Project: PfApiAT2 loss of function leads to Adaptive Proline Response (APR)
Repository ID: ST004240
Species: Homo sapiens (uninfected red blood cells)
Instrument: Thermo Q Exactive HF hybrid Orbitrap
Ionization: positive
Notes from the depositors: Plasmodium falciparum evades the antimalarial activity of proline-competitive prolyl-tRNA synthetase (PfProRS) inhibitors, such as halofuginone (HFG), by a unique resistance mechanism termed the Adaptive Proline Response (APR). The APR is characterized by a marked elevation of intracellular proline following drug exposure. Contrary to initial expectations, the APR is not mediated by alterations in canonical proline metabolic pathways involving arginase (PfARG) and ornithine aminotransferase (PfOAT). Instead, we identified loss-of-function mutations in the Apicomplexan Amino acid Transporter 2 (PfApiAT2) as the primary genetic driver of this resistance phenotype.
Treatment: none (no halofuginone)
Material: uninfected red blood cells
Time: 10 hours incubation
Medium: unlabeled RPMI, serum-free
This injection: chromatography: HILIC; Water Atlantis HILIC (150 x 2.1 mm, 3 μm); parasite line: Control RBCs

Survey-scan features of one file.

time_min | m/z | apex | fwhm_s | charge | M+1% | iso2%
7.10 | 132.102 | 8.6e6 | 2 | 1 | 7 | -
7.10 | 785.651 | 5.6e6 | 3 | 1 | 50 | -
7.10 | 158.027 | 4.4e6 | 6 | - | - | -
7.10 | 86.096 | 3.6e6 | 4 | 1 | 5 | -
7.11 | 74.096 | 2.0e7 | 1 | 1 | 0 | -
7.12 | 74.096 | 2.4e7 | 1 | 1 | 0 | -
7.15 | 74.096 | 4.2e7 | 3 | 1 | 0 | -
7.15 | 146.165 | 7.3e6 | 10 | 1 | 8 | -
7.16 | 158.027 | 4.2e6 | 1 | - | - | -
7.18 | 74.096 | 5.4e7 | 1 | 1 | 4 | -
7.18 | 165.113 | 4.0e6 | 5 | - | - | -
7.18 | 158.027 | 4.2e6 | 2 | - | - | -
7.18 | 150.058 | 3.1e6 | 3 | - | - | -
7.18 | 74.096 | 4.5e7 | 1 | 1 | 5 | -
7.18 | 132.102 | 3.2e6 | 3 | - | - | -
7.19 | 74.096 | 4.6e7 | 3 | - | - | -
7.20 | 165.113 | 4.3e6 | 6 | 1 | 8 | -
7.23 | 86.096 | 7.0e6 | 3 | 1 | 5 | -
7.23 | 731.604 | 5.8e6 | 4 | 1 | 44 | 11
7.23 | 132.102 | 1.4e7 | 3 | 1 | 6 | -
7.23 | 729.589 | 4.8e6 | 4 | 1 | 43 | -
7.23 | 74.096 | 3.7e7 | 2 | 1 | 3 | -
7.23 | 158.027 | 4.2e6 | 7 | - | - | -
7.26 | 74.096 | 2.1e7 | 2 | - | - | -
7.26 | 86.096 | 3.7e6 | 2 | - | - | -
7.29 | 703.573 | 5.7e7 | 4 | 1 | 42 | 10
7.29 | 74.096 | 1.1e7 | 2 | - | - | -
7.30 | 725.555 | 1.6e7 | 5 | 1 | 43 | -
7.30 | 793.542 | 4.6e6 | 5 | 1 | 48 | 12
7.31 | 701.557 | 4.7e6 | 3 | 1 | 44 | -
7.32 | 74.096 | 9.7e6 | 2 | - | - | -
7.33 | 74.096 | 7.2e6 | 1 | - | - | -
7.33 | 723.539 | 3.0e6 | 3 | 1 | 56 | -
7.33 | 247.144 | 4.6e6 | 4 | 1 | 16 | -
7.35 | 74.096 | 4.7e6 | 2 | - | - | -
7.35 | 269.125 | 1.2e7 | 3 | 1 | 16 | -
7.36 | 236.071 | 7.8e6 | 8 | 1 | 9 | 4
7.37 | 232.115 | 8.4e6 | 5 | 1 | 8 | -
7.38 | 226.951 | 3.2e8 | 9 | 1 | 3 | 1
7.38 | 158.964 | 1.1e8 | 9 | 1 | 2 | -
7.38 | 430.913 | 5.3e7 | 8 | 1 | 7 | 3
7.38 | 362.925 | 4.8e7 | 8 | 1 | 5 | 2
7.38 | 498.901 | 2.9e7 | 8 | 1 | 7 | 3
7.38 | 566.888 | 2.1e7 | 8 | 1 | 8 | 3
7.38 | 634.875 | 1.6e7 | 8 | 1 | 13 | 4
7.38 | 702.862 | 1.4e7 | 7 | 1 | 12 | 4
7.38 | 294.938 | 1.3e7 | 9 | 1 | 6 | 2
7.38 | 770.849 | 1.2e7 | 7 | 1 | 13 | 5
7.38 | 90.977 | 1.0e8 | 9 | 1 | 1 | -
7.41 | 188.089 | 1.8e7 | 7 | - | - | -
7.47 | 102.128 | 2.8e7 | 2 | - | - | -
7.49 | 102.128 | 3.5e7 | 1 | 1 | 8 | -
7.49 | 74.096 | 1.6e7 | 2 | 1 | 5 | -
7.49 | 158.027 | 4.6e6 | 3 | - | - | -
7.50 | 102.128 | 3.5e7 | 2 | 1 | 7 | -
7.51 | 102.128 | 3.2e7 | 2 | 1 | 8 | -
7.52 | 158.027 | 4.9e6 | 1 | - | - | -
7.55 | 162.050 | 4.2e6 | 3 | 1 | 6 | -
7.56 | 118.086 | 4.2e6 | 4 | 1 | 6 | -
7.56 | 72.081 | 3.0e6 | 4 | 1 | 5 | -
7.56 | 170.100 | 6.4e6 | 3 | 1 | 6 | 1
7.57 | 90.977 | 9.7e6 | 2 | - | - | -
7.57 | 126.137 | 9.2e6 | 3 | 1 | 6 | -
7.57 | 158.027 | 5.1e6 | 6 | - | - | -
7.57 | 80.131 | 4.7e6 | 4 | 1 | 4 | -
7.57 | 74.096 | 2.4e7 | 2 | - | - | -
7.58 | 164.930 | 1.1e7 | 5 | - | - | -
7.60 | 74.096 | 2.8e7 | 1 | 1 | 0 | -
7.60 | 165.113 | 3.9e6 | 5 | 1 | 9 | -
7.61 | 142.948 | 1.6e7 | 5 | - | - | -
7.61 | 262.906 | 3.6e6 | 4 | - | - | -
7.61 | 74.096 | 2.9e7 | 2 | 1 | 0 | -
7.62 | 186.221 | 5.5e7 | 12 | 1 | 12 | 1
7.62 | 130.159 | 4.6e6 | 11 | - | - | -
7.63 | 74.096 | 2.8e7 | 1 | 1 | 5 | -
7.64 | 158.922 | 3.2e6 | 1 | - | - | -
7.65 | 180.904 | 4.9e6 | 2 | - | - | -
7.65 | 158.922 | 3.8e6 | 2 | - | - | -
7.66 | 196.878 | 7.6e6 | 2 | - | - | -
7.68 | 174.896 | 9.4e6 | 2 | - | - | -
7.68 | 214.850 | 4.0e6 | 8 | - | - | -
7.68 | 190.912 | 3.7e6 | 9 | 1 | 3 | -
7.69 | 212.852 | 1.8e7 | 8 | - | - | -
7.69 | 274.873 | 1.0e7 | 9 | 1 | 4 | 22
7.70 | 122.925 | 1.1e8 | 6 | 1 | 1 | 16
7.70 | 206.886 | 5.2e7 | 5 | - | - | -
7.70 | 292.845 | 1.5e7 | 5 | 1 | 4 | 11
7.71 | 290.847 | 5.1e7 | 5 | - | - | -
7.71 | 208.884 | 1.1e7 | 5 | - | - | -
7.71 | 542.731 | 7.9e6 | 4 | - | - | -
7.71 | 458.769 | 7.4e6 | 4 | 1 | 7 | 43
7.71 | 252.045 | 3.2e6 | 7 | - | - | -
7.71 | 374.808 | 3.1e6 | 4 | - | - | -
7.71 | 544.729 | 3.8e6 | 4 | 1 | 9 | 24
7.74 | 104.107 | 1.2e7 | 4 | - | - | -
7.74 | 562.326 | 9.9e6 | 4 | 1 | 29 | 8
7.75 | 524.371 | 5.1e6 | 4 | 1 | 28 | 6
7.80 | 560.310 | 3.1e6 | 3 | 1 | 29 | -
7.80 | 196.878 | 3.3e6 | 10 | - | - | -
7.81 | 74.096 | 1.8e7 | 1 | - | - | -
7.82 | 74.096 | 2.0e7 | 1 | 1 | 4 | -
7.83 | 158.027 | 4.6e6 | 5 | - | - | -
7.84 | 74.096 | 1.9e7 | 2 | 1 | 5 | -
7.85 | 130.159 | 3.1e6 | 6 | - | - | -
7.86 | 534.295 | 2.4e7 | 4 | 1 | 28 | 7
7.86 | 104.107 | 1.4e7 | 4 | 1 | 0 | -
7.87 | 518.321 | 3.9e6 | 3 | 1 | 24 | -
7.87 | 496.339 | 3.9e7 | 3 | 1 | 27 | 4
7.87 | 130.159 | 3.4e6 | 1 | - | - | -
7.88 | 74.096 | 2.2e7 | 3 | - | - | -
7.89 | 246.170 | 6.9e6 | 5 | 1 | 14 | -
7.91 | 158.027 | 5.3e6 | 6 | - | - | -
7.91 | 184.090 | 4.0e6 | 4 | 1 | 8 | 5
7.91 | 74.096 | 2.4e7 | 2 | - | - | -
7.93 | 74.096 | 2.6e7 | 1 | 1 | 5 | -
7.93 | 90.055 | 3.2e6 | 2 | 1 | 4 | -
7.94 | 74.096 | 2.3e7 | 2 | 1 | 5 | -
7.94 | 90.055 | 3.7e6 | 2 | 1 | 4 | -
7.95 | 84.911 | 3.4e6 | 2 | - | - | -
7.97 | 84.911 | 3.7e6 | 3 | - | - | -
7.98 | 308.090 | 2.1e7 | 4 | 1 | 11 | 4
7.98 | 330.072 | 4.7e6 | 4 | 1 | 12 | 4
7.98 | 346.046 | 3.6e6 | 4 | 1 | 11 | 9
8.01 | 74.096 | 2.5e7 | 2 | - | - | -
8.02 | 132.065 | 5.1e6 | 5 | 1 | 6 | 1
8.06 | 239.106 | 1.2e7 | 3 | 1 | 9 | 4
8.06 | 315.017 | 5.2e6 | 3 | 1 | 10 | 16
8.06 | 277.061 | 3.3e6 | 3 | - | - | -
8.06 | 133.061 | 3.2e6 | 5 | - | - | -
8.11 | 74.096 | 2.8e7 | 5 | 1 | 4 | -
8.12 | 130.159 | 5.2e6 | 14 | - | - | -
8.15 | 232.154 | 1.9e7 | 3 | 1 | 11 | 1
8.15 | 102.128 | 2.9e6 | 5 | - | - | -
8.17 | 116.071 | 2.9e6 | 2 | - | - | -
8.18 | 147.076 | 4.0e7 | 4 | 1 | 0 | 1
8.18 | 130.050 | 3.3e7 | 4 | 1 | 4 | -
8.18 | 169.058 | 1.0e7 | 3 | 1 | 5 | -
8.18 | 334.310 | 7.9e6 | 170 | 1 | 24 | -
8.18 | 185.032 | 7.4e6 | 3 | 1 | 5 | 8
8.18 | 207.014 | 5.2e6 | 5 | 1 | 5 | 6
8.18 | 191.040 | 4.2e6 | 4 | 1 | 5 | -
8.18 | 268.069 | 3.1e6 | 2 | 1 | 8 | 7
8.18 | 74.096 | 2.6e7 | 5 | 1 | 0 | -
8.22 | 158.027 | 5.8e6 | 30 | 1 | 7 | -
8.22 | 76.076 | 1.1e7 | 3 | 1 | 3 | -
8.23 | 76.076 | 1.0e7 | 1 | - | - | -
8.25 | 116.071 | 8.5e7 | 3 | 1 | 0 | -
8.25 | 70.065 | 7.5e6 | 3 | 1 | 4 | -
8.25 | 117.074 | 4.6e6 | 2 | 1 | 2 | 2
8.25 | 74.096 | 2.3e7 | 3 | - | - | -
8.26 | 117.074 | 4.0e6 | 1 | 1 | 3 | -
8.28 | 203.139 | 2.3e7 | 4 | 1 | 10 | -
8.30 | 74.096 | 2.7e7 | 3 | - | - | -
8.33 | 247.166 | 2.2e8 | 10 | 1 | 13 | -
8.33 | 124.087 | 5.2e7 | 10 | 1 | 0 | -
8.33 | 186.112 | 1.0e7 | 4 | 1 | 9 | -
8.33 | 130.159 | 4.9e6 | 10 | - | - | -
8.33 | 248.163 | 4.2e6 | 10 | 1 | 13 | -
8.33 | 125.090 | 3.4e6 | 10 | - | - | -
8.34 | 104.107 | 3.0e7 | 2 | - | - | -
8.34 | 74.096 | 2.5e7 | 2 | 1 | 5 | -
8.36 | 137.071 | 3.4e6 | 2 | - | - | -
8.37 | 74.096 | 2.7e7 | 3 | - | - | -
8.38 | 104.107 | 1.6e8 | 2 | - | - | -
8.39 | 190.107 | 5.8e6 | 4 | 1 | 8 | -
8.40 | 133.080 | 5.1e6 | 2 | - | - | -
8.41 | 136.048 | 3.7e6 | 1 | - | - | -
8.42 | 133.080 | 1.0e7 | 1 | - | - | -
8.42 | 90.055 | 3.3e6 | 2 | - | - | -
8.43 | 104.107 | 3.6e8 | 5 | 1 | 6 | -
8.45 | 132.077 | 4.7e8 | 4 | 1 | 4 | -
8.45 | 218.138 | 9.1e7 | 4 | 1 | 11 | 1
8.45 | 154.058 | 2.2e7 | 4 | 1 | 5 | -
8.45 | 170.032 | 1.6e7 | 6 | 1 | 4 | 8
8.45 | 105.110 | 1.4e7 | 2 | - | - | -
8.45 | 136.048 | 1.0e7 | 4 | 1 | 4 | -
8.45 | 263.146 | 7.2e6 | 4 | 1 | 9 | -
8.45 | 90.055 | 6.2e6 | 2 | 1 | 4 | -
8.45 | 133.074 | 4.9e6 | 4 | 1 | 5 | -
8.46 | 285.128 | 8.0e6 | 4 | 1 | 9 | -
8.46 | 114.066 | 4.1e6 | 5 | - | - | -
8.48 | 104.107 | 5.0e7 | 2 | - | - | -
8.48 | 133.080 | 1.1e7 | 2 | - | - | -
8.50 | 74.096 | 2.8e7 | 1 | - | - | -
8.50 | 176.103 | 3.4e6 | 3 | 1 | 8 | -
8.50 | 160.133 | 1.7e8 | 4 | 1 | 8 | -
8.52 | 74.096 | 3.1e7 | 3 | 1 | 5 | -
8.55 | 124.087 | 3.4e6 | 1 | - | - | -
8.56 | 198.052 | 3.0e6 | 5 | 1 | 7 | -
8.56 | 74.096 | 3.1e7 | 3 | 1 | 0 | -
8.57 | 74.096 | 3.3e7 | 1 | - | - | -
8.57 | 160.097 | 1.3e7 | 4 | 1 | 7 | 1
8.57 | 124.087 | 3.1e6 | 3 | - | - | -
8.58 | 130.159 | 5.9e6 | 7 | - | - | -
8.60 | 74.096 | 3.4e7 | 1 | 1 | 0 | -
8.65 | 74.096 | 3.2e7 | 2 | - | - | -
8.66 | 74.096 | 2.9e7 | 1 | - | - | -
8.67 | 74.096 | 3.2e7 | 2 | - | - | -
8.68 | 262.128 | 7.2e6 | 4 | 1 | 12 | -
8.70 | 74.096 | 3.0e7 | 1 | - | - | -
8.70 | 130.159 | 6.1e6 | 15 | 1 | 10 | -
8.70 | 102.128 | 2.9e6 | 1 | - | - | -
8.72 | 151.035 | 2.4e7 | 2 | - | - | -
8.72 | 153.032 | 3.4e6 | 2 | - | - | -
8.74 | 128.019 | 1.8e7 | 7 | 1 | 3 | 1
8.75 | 151.035 | 2.9e7 | 5 | 1 | 4 | 14
8.75 | 110.009 | 1.4e7 | 6 | 1 | 3 | 14
8.75 | 241.999 | 3.6e6 | 6 | 1 | 26 | 27
8.75 | 152.036 | 3.3e6 | 6 | 1 | 12 | -
8.75 | 74.096 | 3.2e7 | 5 | - | - | -
8.75 | 129.066 | 3.6e6 | 4 | 1 | 7 | -
8.76 | 172.133 | 8.5e6 | 4 | 1 | 11 | -
8.76 | 176.128 | 7.7e6 | 5 | 1 | 9 | -
8.79 | 158.027 | 6.0e6 | 12 | - | - | -
8.80 | 145.049 | 3.3e6 | 4 | - | - | -
8.80 | 204.123 | 7.2e8 | 4 | 1 | 10 | 1
8.82 | 226.105 | 3.9e6 | 3 | 1 | 8 | -
8.82 | 146.117 | 1.7e7 | 2 | - | - | -
8.86 | 74.096 | 2.7e7 | 1 | - | - | -
8.87 | 262.164 | 9.5e6 | 3 | 1 | 13 | -
8.87 | 74.096 | 3.0e7 | 3 | - | - | -
8.90 | 146.117 | 3.2e8 | 3 | 1 | 8 | -
8.92 | 74.096 | 3.0e7 | 1 | - | - | -
8.97 | 200.068 | 3.2e6 | 5 | 1 | 8 | 9
8.98 | 162.112 | 7.5e8 | 3 | 1 | 8 | 1
8.98 | 184.094 | 4.3e6 | 5 | - | - | -
8.98 | 84.960 | 3.3e6 | 9 | - | - | -
8.99 | 158.027 | 6.8e6 | 24 | - | - | -
9.00 | 188.128 | 2.3e7 | 5 | - | - | -
9.00 | 162.106 | 5.2e6 | 3 | - | - | -
9.01 | 74.096 | 3.2e7 | 5 | - | - | -
9.01 | 162.107 | 4.5e6 | 2 | - | - | -
9.02 | 125.986 | 1.2e7 | 14 | 1 | 4 | -
9.02 | 167.012 | 6.1e6 | 13 | 1 | 5 | -
9.02 | 143.997 | 3.2e6 | 13 | - | - | -
9.02 | 102.128 | 3.1e6 | 17 | - | - | -
9.03 | 138.055 | 3.5e6 | 4 | 1 | 12 | -
9.05 | 119.090 | 5.6e6 | 1 | - | - | -
9.06 | 74.096 | 2.9e7 | 3 | 1 | 5 | -
9.07 | 130.159 | 6.4e6 | 23 | - | - | -
9.07 | 131.118 | 4.8e6 | 3 | 1 | 6 | -
9.08 | 156.042 | 5.4e6 | 2 | - | - | -
9.12 | 140.068 | 1.0e7 | 5 | - | - | -
9.12 | 156.042 | 8.4e6 | 5 | 1 | 7 | 8
9.12 | 235.165 | 8.8e6 | 3 | 1 | 12 | -
9.12 | 177.134 | 5.1e6 | 7 | - | - | -
9.13 | 118.086 | 7.0e8 | 5 | 1 | 0 | -
9.13 | 119.090 | 4.0e7 | 5 | 1 | 2 | 1
9.14 | 257.147 | 1.4e7 | 4 | - | - | -
9.14 | 74.096 | 1.8e7 | 1 | - | - | -
9.17 | 74.096 | 2.5e7 | 2 | - | - | -
9.18 | 74.096 | 2.5e7 | 2 | - | - | -
9.20 | 74.096 | 2.7e7 | 2 | 1 | 5 | -
9.21 | 119.090 | 3.8e6 | 2 | - | - | -
9.22 | 74.096 | 3.0e7 | 2 | 1 | 4 | -
9.24 | 158.027 | 6.0e6 | 3 | - | - | -
9.25 | 74.096 | 2.9e7 | 4 | - | - | -
9.33 | 175.119 | 2.1e7 | 4 | 1 | 6 | -
9.36 | 74.096 | 2.6e7 | 1 | - | - | -
9.37 | 74.096 | 2.9e7 | 1 | - | - | -
9.38 | 132.102 | 1.1e7 | 4 | 1 | 6 | 1
9.39 | 158.027 | 6.1e6 | 9 | - | - | -
9.40 | 144.102 | 5.2e7 | 5 | 1 | 0 | -
9.40 | 145.105 | 4.1e6 | 4 | 1 | 2 | -
9.44 | 116.071 | 7.2e6 | 2 | - | - | -
9.44 | 156.077 | 4.5e6 | 2 | - | - | -
9.45 | 74.096 | 2.7e7 | 4 | - | - | -
9.46 | 116.071 | 9.9e6 | 4 | 1 | 5 | -
9.46 | 133.097 | 8.0e6 | 4 | 1 | 5 | -
9.49 | 156.077 | 7.2e6 | 8 | 1 | 7 | -
9.51 | 74.096 | 2.8e7 | 3 | 1 | 5 | -
9.56 | 158.027 | 6.2e6 | 16 | - | - | -
9.56 | 147.112 | 5.5e6 | 4 | 1 | 7 | -
9.61 | 144.102 | 4.2e6 | 4 | 1 | 9 | -
9.61 | 74.096 | 2.5e7 | 1 | 1 | 5 | -
9.62 | 74.096 | 2.7e7 | 1 | 1 | 5 | -
9.67 | 229.154 | 3.4e7 | 5 | 1 | 12 | 1
9.67 | 74.096 | 2.8e7 | 4 | - | - | -
9.72 | 74.096 | 2.6e7 | 2 | - | - | -
9.75 | 144.102 | 1.2e7 | 4 | 1 | 8 | -
9.81 | 74.096 | 2.7e7 | 3 | 1 | 5 | -
9.83 | 158.027 | 6.3e6 | 10 | - | - | -
9.85 | 74.096 | 2.8e7 | 3 | - | - | -
9.86 | 158.027 | 6.1e6 | 4 | - | - | -
9.89 | 74.096 | 2.7e7 | 2 | 1 | 0 | -
9.93 | 74.096 | 2.7e7 | 2 | 1 | 0 | -
9.95 | 74.096 | 2.6e7 | 1 | - | - | -
10.00 | 74.096 | 3.0e7 | 4 | 1 | 4 | -
10.02 | 74.096 | 2.7e7 | 1 | - | - | -
10.04 | 74.096 | 2.6e7 | 1 | - | - | -
10.05 | 74.096 | 2.7e7 | 1 | - | - | -
10.07 | 74.096 | 2.8e7 | 4 | 1 | 5 | -
10.08 | 74.096 | 2.6e7 | 1 | - | - | -
10.10 | 241.154 | 2.6e7 | 25 | 1 | 13 | -
10.11 | 74.096 | 2.6e7 | 1 | - | - | -
10.15 | 74.096 | 2.6e7 | 2 | - | - | -
10.19 | 130.159 | 7.8e6 | 37 | - | - | -
10.20 | 74.096 | 2.8e7 | 4 | 1 | 0 | -
10.25 | 74.096 | 2.7e7 | 3 | 1 | 5 | -
10.30 | 74.096 | 2.7e7 | 4 | 1 | 0 | -
10.34 | 74.096 | 2.7e7 | 2 | - | - | -
10.36 | 74.096 | 2.7e7 | 3 | 1 | 5 | -
10.36 | 162.112 | 5.8e6 | 5 | 1 | 8 | 1
10.41 | 74.096 | 2.6e7 | 1 | - | - | -
10.44 | 186.221 | 1.0e8 | 340 | 1 | 13 | -
10.44 | 130.159 | 8.7e6 | 10 | - | - | -
10.45 | 74.096 | 2.9e7 | 1 | 1 | 0 | -
10.46 | 229.154 | 1.6e7 | 6 | 1 | 12 | 1
10.49 | 74.096 | 2.5e7 | 2 | - | - | -
10.50 | 158.027 | 6.9e6 | 39 | - | - | -
10.50 | 74.096 | 2.6e7 | 2 | - | - | -
10.51 | 198.124 | 2.1e7 | 5 | 1 | 9 | -
10.59 | 74.096 | 2.4e7 | 1 | 1 | 5 | -
10.61 | 258.110 | 2.8e7 | 4 | 1 | 9 | 1
10.66 | 74.096 | 2.6e7 | 3 | 1 | 4 | -
10.71 | 74.096 | 2.6e7 | 2 | 1 | 4 | -
10.71 | 130.159 | 7.3e6 | 7 | - | - | -
10.74 | 74.096 | 2.8e7 | 3 | - | - | -
10.77 | 158.027 | 6.8e6 | 25 | - | - | -
10.81 | 74.096 | 2.8e7 | 3 | - | - | -
10.85 | 74.096 | 2.7e7 | 3 | 1 | 5 | -
10.88 | 74.096 | 2.5e7 | 1 | - | - | -
10.89 | 74.096 | 2.6e7 | 3 | - | - | -
10.94 | 74.096 | 2.6e7 | 2 | 1 | 4 | -
10.98 | 129.139 | 3.4e6 | 8 | - | - | -
10.98 | 74.096 | 2.8e7 | 4 | 1 | 5 | -
11.02 | 74.096 | 2.5e7 | 1 | 1 | 0 | -
11.02 | 246.181 | 5.5e6 | 5 | 1 | 12 | 1
11.07 | 158.027 | 7.1e6 | 12 | - | - | -
11.10 | 74.096 | 2.5e7 | 1 | - | - | -
11.10 | 74.096 | 2.6e7 | 2 | - | - | -
11.12 | 74.096 | 2.6e7 | 1 | 1 | 4 | -
11.21 | 146.165 | 3.9e7 | 58 | 1 | 8 | -
11.21 | 242.641 | 1.7e7 | 6 | 2 | 22 | -
11.21 | 130.159 | 8.3e6 | 79 | - | - | -
11.21 | 129.139 | 4.0e6 | 9 | - | - | -
11.22 | 158.027 | 7.2e6 | 11 | - | - | -
11.23 | 74.096 | 2.5e7 | 3 | - | - | -
11.25 | 129.139 | 3.0e6 | 2 | - | - | -
11.28 | 74.096 | 2.6e7 | 2 | 1 | 5 | -
11.30 | 74.096 | 2.5e7 | 3 | - | - | -
11.35 | 158.027 | 6.3e6 | 2 | - | - | -
11.37 | 74.096 | 2.7e7 | 3 | 1 | 4 | -
11.39 | 74.096 | 2.4e7 | 1 | 1 | 0 | -
11.40 | 74.096 | 2.5e7 | 3 | - | - | -
11.42 | 74.096 | 2.3e7 | 1 | 1 | 5 | -
11.43 | 74.096 | 2.7e7 | 2 | 1 | 5 | -
11.45 | 74.096 | 2.1e7 | 1 | - | - | -
11.46 | 189.159 | 1.1e7 | 6 | 1 | 10 | -
11.48 | 158.027 | 6.6e6 | 8 | - | - | -
11.51 | 74.096 | 2.5e7 | 3 | 1 | 5 | -
11.57 | 158.027 | 7.1e6 | 5 | - | - | -
11.59 | 158.027 | 6.4e6 | 1 | - | - | -
11.61 | 74.096 | 2.5e7 | 5 | - | - | -
11.62 | 74.096 | 2.5e7 | 3 | - | - | -
11.66 | 158.027 | 7.0e6 | 5 | - | - | -
11.68 | 179.128 | 4.4e7 | 6 | 2 | 19 | -
11.68 | 74.096 | 2.4e7 | 2 | - | - | -
11.68 | 357.249 | 2.2e7 | 6 | 1 | 19 | 2
11.69 | 74.096 | 2.2e7 | 1 | - | - | -
11.69 | 158.027 | 7.0e6 | 11 | - | - | -
11.73 | 74.096 | 2.6e7 | 3 | 1 | 4 | -
11.76 | 74.096 | 2.4e7 | 1 | - | - | -
11.86 | 74.096 | 2.5e7 | 5 | 1 | 4 | -
11.87 | 74.096 | 2.4e7 | 2 | 1 | 0 | -
11.90 | 74.096 | 2.6e7 | 1 | 1 | 5 | -
11.94 | 74.096 | 2.4e7 | 1 | 1 | 4 | -
11.95 | 74.096 | 2.4e7 | 3 | 1 | 4 | -
11.95 | 185.128 | 7.4e6 | 6 | 2 | 18 | -
11.96 | 369.249 | 4.0e6 | 7 | - | - | -
11.98 | 158.027 | 6.7e6 | 5 | - | - | -
12.00 | 74.096 | 2.3e7 | 2 | 1 | 4 | -
12.02 | 158.027 | 6.7e6 | 2 | - | - | -
12.06 | 74.096 | 2.3e7 | 2 | - | - | -
12.06 | 158.027 | 6.6e6 | 3 | - | - | -
12.07 | 74.096 | 2.2e7 | 3 | - | - | -
12.08 | 74.096 | 2.2e7 | 1 | - | - | -
12.10 | 158.027 | 6.7e6 | 2 | - | - | -
12.14 | 74.096 | 2.3e7 | 4 | 1 | 5 | -
12.21 | 74.096 | 2.7e7 | 3 | 1 | 5 | -
12.23 | 130.159 | 8.6e6 | 20 | - | - | -
12.27 | 74.096 | 2.3e7 | 2 | - | - | -
12.29 | 74.096 | 2.4e7 | 3 | - | - | -
12.36 | 74.096 | 2.3e7 | 4 | 1 | 0 | -
12.43 | 74.096 | 2.2e7 | 1 | - | - | -
12.43 | 158.027 | 7.2e6 | 28 | - | - | -
12.46 | 74.096 | 2.4e7 | 3 | 1 | 5 | -
12.47 | 74.096 | 2.3e7 | 1 | - | - | -
12.51 | 74.096 | 2.4e7 | 2 | - | - | -
12.55 | 74.096 | 2.3e7 | 3 | 1 | 0 | -
12.59 | 74.096 | 2.4e7 | 3 | - | - | -
12.60 | 158.027 | 7.1e6 | 7 | - | - | -
12.64 | 74.096 | 2.0e7 | 1 | - | - | -
12.66 | 130.159 | 8.5e6 | 17 | 1 | 9 | -
12.68 | 74.096 | 2.2e7 | 3 | 1 | 4 | -
12.70 | 74.096 | 2.0e7 | 3 | 1 | 5 | -
12.70 | 158.027 | 6.5e6 | 2 | - | - | -
12.74 | 158.027 | 6.1e6 | 2 | - | - | -
12.74 | 74.096 | 1.7e7 | 1 | 1 | 0 | -
12.76 | 74.096 | 1.6e7 | 1 | 1 | 0 | -
